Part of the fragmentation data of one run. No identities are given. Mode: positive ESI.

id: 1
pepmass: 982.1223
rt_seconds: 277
m_z: [159.093,183.150,184.154,188.071,205.097,211.144,212.106,212.146,300.194,313.140,318.182,415.234,416.237,489.231,546.253,713.277,718.337,731.285,796.346,826.359,827.358,844.374]
height: [43,308,57,233,149,321,111,56,63,53,140,999,276,51,84,69,43,41,50,138,41,76]

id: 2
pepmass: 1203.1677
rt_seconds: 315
m_z: [111.043,153.055,169.135,171.065,197.126,231.086,231.170,232.085,258.109,263.175,310.213,311.199,321.176,324.232,365.108,421.183,441.312,730.950,731.458,1094.681,1151.684,1152.705]
height: [106,212,104,264,89,999,198,86,115,82,90,110,77,70,147,62,164,205,119,70,116,90]

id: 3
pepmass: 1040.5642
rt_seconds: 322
m_z: [111.043,129.054,136.075,153.056,169.134,171.065,172.069,197.131,231.086,231.172,258.109,292.129,310.212,365.104,421.170,437.346,438.343,441.310,455.350,615.870,730.956,731.458]
height: [87,66,81,120,53,999,90,63,526,147,69,73,61,59,62,186,68,94,183,77,67,74]

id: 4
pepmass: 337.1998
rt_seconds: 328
m_z: [219.175,237.175,319.187,337.199]
height: [46,43,141,999]

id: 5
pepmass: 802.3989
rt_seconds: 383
m_z: [142.028,152.071,220.037,250.045,268.058,337.274,338.278,339.283,413.290,430.108,448.122,466.132,556.306,557.309,586.315]
height: [20,27,218,37,27,999,239,21,40,25,24,23,96,45,29]

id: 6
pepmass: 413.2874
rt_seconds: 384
m_z: [107.085,119.085,120.091,135.082,413.289]
height: [48,342,53,39,999]

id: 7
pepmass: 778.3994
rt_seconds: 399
m_z: [134.058,140.072,152.071,170.082,188.093,220.036,294.075,313.275,314.276,365.105,368.158,454.294,514.293,515.302,532.304,533.306,534.310,562.316,563.317,580.327,760.384,778.398]
height: [41,64,139,42,87,63,86,999,175,46,52,56,200,67,952,251,74,167,47,73,42,94]

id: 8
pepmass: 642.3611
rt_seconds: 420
m_z: [106.066,122.060,140.070,152.069,170.082,188.092,206.102,220.037,294.073,319.224,339.290,340.295,463.222,540.308,541.314,558.321,559.320,560.326,588.341,606.336,642.359]
height: [34,104,78,182,66,325,77,59,61,57,999,239,48,148,71,404,142,42,40,71,29]

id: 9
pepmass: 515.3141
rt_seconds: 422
m_z: [86.098,104.108,146.982,184.074,212.054,313.274,314.282,415.227,459.250,460.252,478.335,515.314]
height: [35,246,159,83,23,216,22,24,999,130,51,27]

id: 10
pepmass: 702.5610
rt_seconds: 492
m_z: [145.052,163.059,184.074,185.043,203.053,325.112,347.252,348.287,349.293,365.107,366.107,377.266,378.268,603.541]
height: [24,89,41,29,75,31,26,456,134,999,78,193,29,40]

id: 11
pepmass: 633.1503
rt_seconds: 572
m_z: [149.048,223.062,224.065,225.057,226.048,268.998,285.012,286.009,287.007,299.064,300.064,301.059,302.061,355.071,356.070,357.071,358.069,361.025,372.106,373.098,431.081,633.152]
height: [46,127,92,105,48,58,128,63,95,55,67,120,57,153,201,291,79,50,47,75,55,999]

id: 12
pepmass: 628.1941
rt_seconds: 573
m_z: [149.046,167.057,223.064,224.063,225.044,267.996,281.053,285.012,287.011,297.085,299.060,300.062,301.061,355.071,356.073,357.065,359.030,360.026,371.103,373.101,429.091,625.045]
height: [74,102,519,88,340,67,182,337,73,71,575,97,67,999,353,139,416,67,241,69,127,102]

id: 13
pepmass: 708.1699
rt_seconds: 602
m_z: [185.042,203.055,223.063,224.065,225.059,285.017,287.014,300.059,301.057,355.071,356.073,357.070,358.069,365.106,366.108,374.098,431.088,708.170]
height: [53,34,30,26,37,34,28,28,21,25,36,69,34,999,101,33,26,438]

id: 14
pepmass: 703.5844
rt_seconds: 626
m_z: [123.116,135.116,185.047,203.054,264.265,365.106,366.109,411.375,439.378,575.503,602.529,603.535,604.536,703.588]
height: [38,25,26,96,33,999,140,31,26,41,39,193,117,242]

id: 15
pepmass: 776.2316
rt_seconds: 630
m_z: [184.072,223.064,224.065,225.041,281.054,285.013,286.013,297.084,299.061,300.061,301.063,341.019,355.069,356.070,357.066,359.031,360.030,371.101,372.107,373.094,429.089,430.090]
height: [85,413,73,76,117,216,70,118,442,134,95,140,999,395,157,415,140,305,120,87,235,76]

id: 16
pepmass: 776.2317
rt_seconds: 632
m_z: [167.055,184.076,223.064,224.063,225.044,281.052,285.010,297.080,299.063,300.063,301.057,341.019,355.071,356.077,357.070,359.030,360.026,365.107,371.101,372.106,429.088,430.096]
height: [117,210,436,123,158,201,362,101,408,97,109,112,999,307,210,364,117,156,303,121,299,120]

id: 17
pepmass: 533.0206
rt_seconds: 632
m_z: [185.045,203.054,365.106,366.111,381.806,531.361]
height: [80,236,999,125,40,44]

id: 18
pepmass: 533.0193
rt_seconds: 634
m_z: [185.042,203.055,365.106,366.110,367.117,381.803,531.390]
height: [88,204,999,107,35,29,33]

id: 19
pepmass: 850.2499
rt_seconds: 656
m_z: [223.063,225.044,281.052,285.011,297.083,299.063,300.062,341.019,355.071,356.072,357.070,359.029,360.031,361.027,371.103,372.103,373.094,429.090,430.089,431.089,445.120,446.122]
height: [259,80,101,196,87,343,69,88,999,344,222,289,119,67,324,152,105,223,102,68,104,69]

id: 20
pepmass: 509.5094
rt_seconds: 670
m_z: [144.082,145.085,226.210,254.248,255.252,281.296,282.280,283.284,299.312,365.107,368.389,494.435,495.446,507.327]
height: [999,43,68,392,96,48,300,84,62,81,53,67,53,59]

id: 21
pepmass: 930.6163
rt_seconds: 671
m_z: [365.104,475.287,533.344,577.520,591.370,649.416,707.465,765.498,766.528,823.538,881.573,928.148,930.620]
height: [82,28,37,24,29,44,28,37,32,35,31,29,999]

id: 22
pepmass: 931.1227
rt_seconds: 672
m_z: [87.044,365.103,417.243,475.287,533.338,577.521,591.374,605.555,649.415,707.458,708.469,765.497,823.548,881.597,928.635,931.124]
height: [16,27,16,32,31,18,40,17,17,19,17,18,30,23,29,999]

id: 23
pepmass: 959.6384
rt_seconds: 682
m_z: [87.044,200.120,287.182,365.112,475.282,533.331,591.370,603.538,649.419,707.454,708.474,766.505,881.543,939.620,957.168,957.670,959.641]
height: [37,39,28,26,36,27,45,27,32,50,22,26,27,25,21,22,999]

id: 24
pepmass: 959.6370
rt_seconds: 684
m_z: [117.093,200.123,206.141,229.141,365.108,417.244,475.287,533.327,605.544,649.414,707.455,708.451,765.499,937.131,957.162,957.662,959.641]
height: [19,18,20,27,28,29,37,42,26,54,26,32,38,22,20,32,999]

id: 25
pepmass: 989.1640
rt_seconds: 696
m_z: [87.044,157.124,175.134,200.123,359.211,417.247,649.418,707.461,765.499,766.493,823.551,881.576,986.183,987.182,989.164]
height: [28,23,22,27,22,27,43,30,41,31,26,24,34,26,999]

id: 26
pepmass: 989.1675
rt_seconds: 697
m_z: [87.045,157.124,475.295,591.378,649.411,765.486,881.592,986.689,987.205,989.164]
height: [34,26,24,28,42,32,23,22,34,999]

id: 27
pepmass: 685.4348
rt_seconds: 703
m_z: [683.438,685.437]
height: [37,999]

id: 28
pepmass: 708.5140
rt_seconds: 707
m_z: [203.057,365.106,439.210,440.205,495.268,496.271,497.274,551.329,552.334,553.338,607.393,608.397,609.404,663.378,663.455,664.460,665.461,666.468,705.475,705.805,708.515]
height: [32,219,178,30,865,311,50,914,339,88,999,520,109,36,876,498,78,26,44,46,39]

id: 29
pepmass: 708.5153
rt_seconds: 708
m_z: [203.053,365.110,366.108,439.207,495.268,496.273,497.277,551.332,552.333,553.341,607.392,608.398,609.399,663.458,664.462,665.466,686.460,705.473,705.792]
height: [53,290,56,151,733,281,46,999,344,74,954,352,57,719,320,81,37,42,61]

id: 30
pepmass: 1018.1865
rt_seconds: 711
m_z: [475.284,707.458,765.503,823.547,883.760,1015.717,1018.184]
height: [33,34,39,29,29,41,999]

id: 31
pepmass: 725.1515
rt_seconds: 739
m_z: [417.248,452.288,685.435,686.448,709.485,709.814,710.141,721.514,725.150]
height: [71,53,753,173,75,131,81,52,999]

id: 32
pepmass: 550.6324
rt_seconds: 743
m_z: [298.348,550.630]
height: [35,999]

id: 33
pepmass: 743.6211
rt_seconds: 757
m_z: [439.383,465.393,521.453,549.482,743.617]
height: [100,45,51,51,999]

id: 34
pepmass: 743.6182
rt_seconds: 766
m_z: [439.386,461.366,465.397,487.368,515.406,577.518,743.618]
height: [98,56,42,31,34,36,999]

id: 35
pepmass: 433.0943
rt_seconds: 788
m_z: [185.043,203.053,204.057,267.046,365.107,366.110,367.107]
height: [159,418,29,92,999,166,20]

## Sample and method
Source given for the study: food metagenome
Acquired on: maXis
Preparation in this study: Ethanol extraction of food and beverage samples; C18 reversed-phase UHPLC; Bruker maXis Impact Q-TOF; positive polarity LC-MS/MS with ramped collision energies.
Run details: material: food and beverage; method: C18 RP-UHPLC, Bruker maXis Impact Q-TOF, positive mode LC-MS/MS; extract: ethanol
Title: Global Foodomics dataset 3500
MassIVE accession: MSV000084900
